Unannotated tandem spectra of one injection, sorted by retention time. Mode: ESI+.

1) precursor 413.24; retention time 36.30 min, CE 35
MAIN PEAKS, above 20% of base peak: 395.01 385.15 314.05 300.16 299.52 229.05 185.07. OTHER PEAKS, below 20%: 404.08 403.25 398.86 396.13 392.99 390.23 376.99 369.09 368.32 367.06 353.12 350.15 348.84 342.18 327.77 325.33 324.24 318.98 296.18 284.09 282.22 211.14 201.16 184.24 183.17 156.98.

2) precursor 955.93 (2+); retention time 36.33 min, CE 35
MAIN PEAKS, above 20% of base peak: 1778.93 890.58 889.96. OTHER PEAKS, below 20%: 1779.99 881.20.

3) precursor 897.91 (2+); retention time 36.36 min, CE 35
MAIN PEAKS, above 20% of base peak: 1000.44 880.65 778.52 777.45 690.50 447.31. OTHER PEAKS, below 20%: 1349.66 1348.63 1331.62 1330.56 1144.53 1105.60 1087.53 1069.50 1019.56 1018.50 1004.74 1003.73 1001.51 982.50 890.50 887.48 880.00 873.62 872.59 871.59 870.66 869.38 775.65 774.52 760.61 759.50 691.48 633.47.

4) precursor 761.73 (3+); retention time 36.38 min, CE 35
MAIN PEAKS, above 20% of base peak: 1069.29 1060.61 1012.80 1003.88 961.63 750.28 605.54. OTHER PEAKS, below 20%: 1108.56 1074.65 1052.25 1051.56 1020.42 995.62 994.88 962.68 956.22 947.38 890.39 881.87 846.55 834.18 744.64 743.83 741.29 719.73 710.39 662.05 653.61 652.95 644.43 639.66 597.05 596.38 587.75 538.02 504.35.

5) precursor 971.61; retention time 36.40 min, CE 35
MAIN PEAKS, above 20% of base peak: 905.25 848.75 825.43 726.40 708.44 613.29 595.44 594.74 496.15. OTHER PEAKS, below 20%: 954.20 953.32 897.03 896.35 887.76 878.55 839.78 807.50 780.52 712.44 698.41 694.50 681.58 658.53 637.42 627.46 609.34 585.34 514.42 482.26 481.49 458.42 413.10 383.17 367.09 359.36 296.14.

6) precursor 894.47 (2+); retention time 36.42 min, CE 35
MAIN PEAKS, above 20% of base peak: 1230.78 1131.60 1003.68 1002.64 768.48. OTHER PEAKS, below 20%: 1642.86 1641.81 1428.60 1359.76 1231.92 1132.69 1113.64 877.32 876.40 787.48 786.42 769.55 750.38 657.31 639.39 621.30 540.26 489.37.

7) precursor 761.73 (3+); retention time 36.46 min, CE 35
MAIN PEAKS, above 20% of base peak: 1069.36 1060.57 1003.93 961.64 750.30 653.16 605.56. OTHER PEAKS, below 20%: 1108.61 1075.81 1074.75 1052.22 1051.53 1020.45 1013.14 1012.47 995.46 994.68 962.76 956.60 955.88 947.69 890.77 882.29 846.61 825.28 744.35 743.58 741.34 719.60 710.76 661.91 644.12 639.06 596.67 587.69 504.35.

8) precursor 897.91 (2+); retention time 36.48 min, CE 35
MAIN PEAKS, above 20% of base peak: 1000.50 880.02 777.44 690.40. OTHER PEAKS, below 20%: 1348.57 1330.63 1144.50 1105.58 1087.57 1018.46 1003.67 982.41 887.38 880.69 872.55 871.19 869.58 798.48 774.39 760.54 759.49 633.40 447.31.

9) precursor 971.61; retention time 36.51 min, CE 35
MAIN PEAKS, above 20% of base peak: 953.66 905.28 726.43 708.27 613.38 595.28 496.19. OTHER PEAKS, below 20%: 950.37 896.38 878.50 848.54 840.27 839.56 825.40 807.54 779.55 712.67 712.02 698.52 694.45 681.36 667.38 658.33 609.31 594.59 585.37 568.34 526.45 514.20 512.30 482.37 481.54 458.39 413.24 367.25 359.34.

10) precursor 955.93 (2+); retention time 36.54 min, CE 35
MAIN PEAKS, above 20% of base peak: 890.05. OTHER PEAKS, below 20%: 1778.99 937.37 880.99.

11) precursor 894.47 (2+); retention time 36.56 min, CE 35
MAIN PEAKS, above 20% of base peak: 1230.76 1131.61 1002.61 768.37. OTHER PEAKS, below 20%: 1641.78 1359.88 1299.75 1113.65 876.49 875.46 787.51 786.37 750.32 657.41 639.38 621.45 540.32 489.26.

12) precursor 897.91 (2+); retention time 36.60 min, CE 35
MAIN PEAKS, above 20% of base peak: 1000.45 880.66 778.55 777.54 690.47 447.33. OTHER PEAKS, below 20%: 1349.63 1348.61 1331.65 1330.63 1105.60 1088.63 1087.52 1069.51 1019.58 1018.55 1004.75 1003.74 1001.51 982.43 890.59 887.32 879.95 873.59 872.56 871.69 870.67 869.35 774.30 760.60 759.49 691.46 633.43.

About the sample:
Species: Homo sapiens
Acquired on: Thermo LTQ XL
Material: sweat
Method: gel loaded with 2ug_Protein
Fraction: gel slice P
Treatment: exercise on treadmill
This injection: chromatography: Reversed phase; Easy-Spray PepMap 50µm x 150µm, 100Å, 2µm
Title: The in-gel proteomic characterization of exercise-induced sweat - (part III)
